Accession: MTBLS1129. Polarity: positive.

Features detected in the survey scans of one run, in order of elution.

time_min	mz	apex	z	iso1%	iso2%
10.62	379.251	1.7e4	2	61	-
10.62	390.772	1.6e4	-	-	-
10.62	100.957	1.4e4	-	-	-
10.62	242.913	1.3e4	-	-	-
10.62	421.226	1.2e4	-	-	-
10.62	299.891	1.2e4	-	-	-
10.62	289.888	1.2e4	-	-	-
10.62	627.536	1.0e4	-	-	-
10.62	434.304	9.7e3	2	60	-
10.62	599.505	6.9e3	-	-	-
10.62	370.247	6.4e3	-	-	-
10.62	378.212	6.0e3	-	-	-
10.62	173.931	5.1e3	-	-	-
10.62	801.685	4.9e3	-	-	-
10.62	433.805	4.1e3	-	-	-
10.62	325.869	3.8e3	-	-	-
10.62	483.725	3.7e3	-	-	-
10.62	549.488	3.6e3	-	-	-
10.62	335.165	1.5e4	-	-	-
10.62	471.724	1.2e4	-	-	-
10.62	167.985	9.6e3	-	-	-
10.62	420.763	7.8e3	-	-	-
10.62	393.741	6.7e3	-	-	-
10.62	484.731	6.0e3	-	-	-
10.62	432.764	5.7e3	-	-	-
10.62	359.166	5.4e3	-	-	-
10.62	480.724	5.2e3	-	-	-
10.62	417.847	4.8e3	-	-	-
10.62	300.890	4.4e3	-	-	-
10.62	389.722	3.8e3	-	-	-
10.63	303.884	1.3e4	-	-	-
10.63	419.756	9.7e3	-	-	-
10.63	135.991	7.3e3	-	-	-
10.63	465.214	4.6e3	-	-	-
10.63	479.226	3.8e3	-	-	-
10.63	493.741	3.7e3	2	55	-
10.63	466.216	3.6e3	-	-	-
10.63	284.924	3.3e3	-	-	-
10.63	124.956	1.8e4	-	-	-
10.63	225.911	7.3e3	-	-	-
10.63	186.955	6.6e3	-	-	-
10.63	265.900	6.2e3	-	-	-
10.63	953.425	6.1e3	-	-	-
10.63	941.390	5.1e3	-	-	-
10.63	223.990	4.9e3	-	-	-
10.63	263.888	4.8e3	-	-	-
10.63	376.823	4.7e3	-	-	-
10.63	979.442	4.4e3	-	-	-
10.63	100.510	3.5e3	-	-	-
10.63	493.233	3.3e3	-	-	-
10.63	281.858	2.8e3	-	-	-
10.63	179.986	2.6e3	-	-	-
10.63	344.231	2.5e3	-	-	-
10.64	126.970	1.5e4	-	-	-
10.64	231.898	8.6e3	-	-	-
10.64	149.956	7.9e3	-	-	-
10.64	254.915	7.3e3	-	-	-
10.64	286.892	6.1e3	-	-	-
10.64	296.860	4.3e3	-	-	-
10.64	359.818	4.2e3	-	-	-
10.64	213.888	3.9e3	-	-	-
10.64	94.965	3.8e3	-	-	-
10.64	238.943	3.4e3	-	-	-
10.64	175.536	3.3e3	-	-	-
10.64	211.953	3.0e3	-	-	-
10.64	104.958	3.0e3	-	-	-
10.64	523.856	2.9e3	-	-	-
10.64	293.855	2.8e3	-	-	-
10.64	253.835	2.7e3	-	-	-
10.64	275.888	1.8e4	-	-	-
10.64	246.861	1.6e4	-	-	-
10.64	133.927	1.4e4	-	-	-
10.64	127.967	1.1e4	-	-	-
10.64	278.894	1.0e4	-	-	-
10.64	279.859	8.9e3	-	-	-
10.64	99.512	7.6e3	-	-	-
10.64	155.975	7.3e3	-	-	-
10.64	165.112	7.2e3	-	-	-
10.64	108.961	7.2e3	-	-	-
10.64	294.864	6.0e3	-	-	-
10.64	156.987	5.7e3	-	-	-
10.64	264.873	4.9e3	-	-	-
10.64	295.868	4.6e3	-	-	-
10.64	149.081	4.5e3	-	-	-
10.64	147.970	4.4e3	-	-	-
10.64	117.959	4.0e3	-	-	-
10.64	201.975	3.8e3	-	-	-
10.64	199.977	3.8e3	-	-	-
10.64	245.914	3.7e3	-	-	-
10.64	318.793	3.0e3	-	-	-
10.64	69.994	2.6e3	-	-	-
10.65	259.892	1.8e4	-	-	-
10.65	114.965	1.8e4	-	-	-
10.65	261.891	1.3e4	-	-	-
10.65	91.505	8.5e3	-	-	-
10.65	72.937	5.0e3	-	-	-
10.65	304.893	4.3e3	-	-	-
10.65	184.984	4.2e3	-	-	-
10.65	190.105	2.7e3	-	-	-
10.65	220.862	2.6e3	-	-	-
10.66	68.993	1.8e4	-	-	-
10.66	259.895	1.8e4	-	-	-
10.66	90.008	7.2e3	-	-	-
10.66	408.788	6.1e3	-	-	-
10.66	195.992	5.2e3	1	24	-
10.66	127.457	4.8e3	-	-	-
10.66	252.971	3.8e3	-	-	-
10.66	274.900	3.0e3	-	-	-
10.66	115.978	1.6e4	-	-	-
10.66	98.512	1.4e4	-	-	-
10.66	136.463	8.1e3	-	-	-
10.66	88.509	4.0e3	-	-	-
10.67	112.956	1.6e4	-	-	-
10.67	125.082	8.1e3	-	-	-
10.67	167.549	3.2e3	-	-	-
10.67	81.520	1.8e4	-	-	-
10.67	61.008	5.0e3	-	-	-
10.67	154.003	3.7e3	-	-	-
10.67	73.531	2.8e3	-	-	-
10.68	176.971	1.2e4	-	-	-
10.68	244.946	5.5e3	-	-	-
10.68	315.879	2.1e3	-	-	-
10.68	129.067	8.7e3	-	-	-
10.68	236.939	6.4e3	-	-	-
10.68	134.116	2.2e3	-	-	-
10.68	241.995	2.2e3	-	-	-
10.69	82.014	3.9e3	-	-	-
10.69	223.987	3.8e3	-	-	-
10.69	229.139	2.5e3	-	-	-
10.69	118.064	9.8e3	-	-	-
10.70	148.976	5.7e3	-	-	-
10.70	262.919	3.2e3	-	-	-
10.71	167.012	1.7e4	-	-	-
10.71	237.907	5.5e3	-	-	-
10.71	408.782	3.7e3	-	-	-
10.71	298.878	3.6e3	-	-	-
10.71	376.816	3.2e3	-	-	-
10.71	226.955	2.9e3	-	-	-
10.71	293.898	2.3e3	-	-	-
10.71	233.965	2.2e3	-	-	-
10.71	410.826	2.2e3	-	-	-
10.71	208.942	1.5e4	-	-	-
10.71	297.875	6.5e3	-	-	-
10.71	388.842	5.5e3	-	-	-
10.71	243.922	4.6e3	-	-	-
10.71	269.919	4.1e3	-	-	-
10.71	449.781	3.6e3	-	-	-
10.71	56.965	2.9e3	-	-	-
10.71	298.044	2.5e3	-	-	-
10.71	338.901	2.2e3	-	-	-
10.72	272.926	7.3e3	-	-	-
10.72	365.828	4.0e3	-	-	-
10.72	228.898	2.9e3	-	-	-
10.72	490.807	2.1e3	-	-	-
10.72	349.855	2.1e3	-	-	-
10.72	248.900	1.8e4	-	-	-
10.72	363.789	9.0e3	-	-	-
10.72	227.945	3.2e3	-	-	-
10.73	404.815	3.9e3	-	-	-
10.73	202.895	3.7e3	-	-	-
10.73	465.754	3.6e3	-	-	-
10.73	380.797	2.4e3	-	-	-
10.73	332.852	3.2e3	-	-	-
10.73	389.851	2.1e3	-	-	-
10.74	226.955	2.9e3	-	-	-
10.74	305.900	6.9e3	-	-	-
10.74	348.825	4.9e3	-	-	-
10.75	285.892	7.6e3	-	-	-
10.75	246.861	1.4e4	-	-	-
10.76	320.829	6.1e3	-	-	-
10.76	156.989	2.6e3	-	-	-
10.77	175.534	4.3e3	2	23	-
10.78	203.904	3.0e3	-	-	-
10.79	199.976	4.6e3	-	-	-
10.79	318.793	2.5e3	-	-	-
10.80	321.898	3.0e3	-	-	-
10.80	265.900	2.2e3	-	-	-
10.81	155.991	7.3e3	-	-	-
10.81	234.949	3.5e3	-	-	-
10.81	227.945	2.2e3	-	-	-
10.82	131.972	7.4e3	-	-	-
10.83	423.806	3.1e3	-	-	-
10.83	334.871	6.5e3	-	-	-
10.83	241.884	2.1e3	-	-	-
10.84	318.897	6.6e3	-	-	-
10.84	152.994	6.0e3	-	-	-
10.84	295.880	3.3e3	-	-	-
10.86	166.469	2.7e3	-	-	-
10.86	274.951	2.9e3	-	-	-
10.86	407.830	2.4e3	-	-	-
10.86	210.935	2.3e3	-	-	-
10.87	217.994	3.0e3	-	-	-
10.88	234.949	4.3e3	-	-	-
10.89	360.845	2.2e3	-	-	-
10.89	236.942	5.5e3	-	-	-
10.90	275.892	2.9e3	-	-	-
10.90	165.046	2.3e3	-	-	-
10.91	234.946	3.9e3	-	-	-
10.92	279.092	5.8e3	-	-	-
10.93	323.878	3.5e3	-	-	-
10.93	166.472	2.4e3	-	-	-
10.93	247.891	3.9e3	-	-	-
10.93	145.955	3.0e3	-	-	-
10.93	275.888	2.8e3	-	-	-
10.94	217.994	3.2e3	-	-	-
10.94	218.974	5.9e3	-	-	-
10.94	236.939	5.5e3	-	-	-
10.95	149.939	2.1e3	-	-	-
10.95	147.990	2.4e3	-	-	-
10.95	425.840	2.2e3	-	-	-
10.96	166.469	2.5e3	-	-	-
10.97	190.966	2.8e3	-	-	-
10.97	279.910	2.8e3	-	-	-
10.97	352.880	2.5e3	-	-	-
10.98	219.899	5.4e3	-	-	-
10.98	336.909	5.1e3	-	-	-
10.99	297.868	2.3e3	-	-	-
10.99	298.043	3.1e3	-	-	-
11.00	198.941	1.3e4	-	-	-
11.00	280.100	1.0e4	-	-	-
11.00	350.834	7.7e3	-	-	-
11.00	77.039	6.8e3	-	-	-
11.00	229.143	4.5e3	-	-	-
11.00	100.111	4.1e3	-	-	-
11.00	216.950	3.1e3	-	-	-
11.01	217.994	3.9e3	-	-	-
11.03	236.939	6.5e3	-	-	-
11.03	279.092	5.5e3	-	-	-
11.03	156.990	2.3e3	-	-	-
11.04	321.899	2.3e3	-	-	-
11.04	239.966	2.5e3	-	-	-
11.05	232.930	3.9e3	-	-	-
11.05	237.074	2.1e3	-	-	-
11.06	231.904	2.6e3	-	-	-
11.06	166.472	2.1e3	-	-	-
11.07	425.840	2.7e3	-	-	-
11.07	112.979	4.1e3	-	-	-
11.07	307.905	3.9e3	-	-	-
11.09	236.939	5.5e3	-	-	-
11.09	190.968	2.1e3	-	-	-
11.10	219.899	4.2e3	-	-	-
11.10	357.077	2.2e3	-	-	-
11.10	219.896	4.1e3	-	-	-
11.10	112.956	3.9e3	-	-	-
11.12	236.070	1.8e4	-	-	-
11.14	236.942	5.9e3	-	-	-
11.14	278.935	3.6e3	-	-	-
11.14	274.961	2.3e3	-	-	-
11.15	217.997	3.9e3	-	-	-
11.15	144.998	3.0e3	-	-	-
11.18	216.086	2.7e3	-	-	-
11.18	239.966	2.5e3	-	-	-
11.18	266.878	2.2e3	-	-	-
11.19	155.977	3.6e3	-	-	-
11.22	232.930	4.3e3	-	-	-
11.22	239.969	2.4e3	-	-	-
11.23	234.946	2.2e3	-	-	-
11.24	279.907	4.2e3	-	-	-
11.24	216.086	2.8e3	-	-	-
11.25	219.896	3.7e3	-	-	-
11.25	220.166	2.8e3	-	-	-
11.25	274.961	2.6e3	-	-	-
11.25	291.964	2.1e3	-	-	-
11.26	257.975	6.4e3	-	-	-
11.27	357.076	2.4e3	-	-	-
11.29	216.089	2.5e3	-	-	-
11.30	255.945	7.7e3	-	-	-
11.30	274.958	2.7e3	-	-	-
11.30	266.882	2.3e3	-	-	-
11.31	146.979	2.5e3	-	-	-
11.31	165.044	2.5e3	-	-	-
11.33	254.997	6.2e3	-	-	-
11.33	217.997	3.6e3	-	-	-
11.33	216.083	3.0e3	-	-	-
11.33	274.961	2.9e3	-	-	-
11.33	231.904	2.5e3	-	-	-
11.34	111.969	2.8e3	-	-	-
11.35	279.910	4.2e3	-	-	-
11.35	356.911	2.2e3	-	-	-
11.36	255.942	7.7e3	-	-	-
11.37	219.005	4.7e3	-	-	-
11.37	279.907	4.3e3	-	-	-
11.38	276.899	3.0e3	1	29	-
11.38	220.166	2.9e3	-	-	-
11.38	239.966	2.5e3	-	-	-
11.38	219.899	3.4e3	-	-	-
11.39	236.942	4.6e3	-	-	-
11.39	220.169	2.7e3	-	-	-
11.41	217.997	3.1e3	-	-	-
11.41	357.074	2.8e3	-	-	-
11.41	185.559	3.3e3	-	-	-
11.42	255.945	7.5e3	-	-	-
11.42	357.081	3.0e3	-	-	-
11.43	274.961	3.1e3	-	-	-
11.43	217.994	3.3e3	-	-	-
11.44	247.894	2.7e3	-	-	-
11.45	279.910	3.8e3	-	-	-
11.45	239.969	2.8e3	-	-	-
11.46	248.904	2.2e3	-	-	-
11.47	219.008	4.0e3	-	-	-
11.47	220.169	3.1e3	-	-	-
11.48	255.942	7.9e3	-	-	-
11.48	278.935	3.2e3	-	-	-
11.48	266.882	2.4e3	-	-	-
11.49	216.086	2.9e3	-	-	-
11.50	198.941	1.4e4	-	-	-
11.50	77.039	1.2e4	-	-	-
11.50	188.919	9.4e3	-	-	-
11.50	350.836	8.0e3	-	-	-
11.50	231.908	7.5e3	-	-	-
11.50	368.846	5.8e3	-	-	-
11.50	100.112	5.6e3	-	-	-
11.50	428.004	4.7e3	-	-	-
11.50	610.754	3.6e3	-	-	-
11.50	458.855	3.3e3	-	-	-
11.50	461.807	2.7e3	-	-	-
11.50	381.034	2.5e3	-	-	-
11.51	357.074	3.2e3	-	-	-
11.52	236.942	4.5e3	-	-	-
11.55	236.939	4.6e3	-	-	-
11.55	278.935	3.2e3	-	-	-
11.55	219.899	3.0e3	-	-	-
11.61	219.008	3.9e3	-	-	-
11.63	219.005	4.1e3	-	-	-
11.63	279.907	3.5e3	-	-	-
11.63	231.904	2.9e3	-	-	-
11.64	155.977	2.4e3	-	-	-
11.64	239.966	3.2e3	-	-	-
11.64	241.995	2.2e3	-	-	-
11.65	231.907	3.1e3	-	-	-
11.66	255.945	8.6e3	-	-	-
11.66	236.936	4.1e3	-	-	-
11.68	279.907	3.6e3	-	-	-
11.68	216.086	2.8e3	-	-	-
11.72	236.942	3.8e3	-	-	-
11.72	279.096	4.3e3	-	-	-
11.73	357.080	3.5e3	-	-	-
11.74	247.891	2.3e3	-	-	-
11.76	219.899	2.6e3	-	-	-
11.78	218.000	2.5e3	-	-	-
11.79	279.910	3.5e3	-	-	-
11.79	220.166	3.0e3	-	-	-
11.80	272.936	3.1e3	-	-	-
11.81	258.979	2.2e3	-	-	-
11.81	241.999	2.2e3	-	-	-
11.82	274.961	3.7e3	-	-	-
11.83	282.907	2.1e3	-	-	-
11.84	279.907	3.6e3	-	-	-
11.85	257.975	1.0e4	-	-	-
11.85	220.169	3.0e3	-	-	-
11.85	219.896	2.5e3	-	-	-
11.85	257.979	1.0e4	-	-	-
11.87	231.907	3.3e3	-	-	-
11.87	220.166	2.9e3	-	-	-
11.88	216.086	2.8e3	-	-	-
11.89	279.096	4.8e3	-	-	-
11.92	219.899	2.7e3	-	-	-
11.94	279.910	3.5e3	-	-	-
11.94	218.000	2.2e3	-	-	-
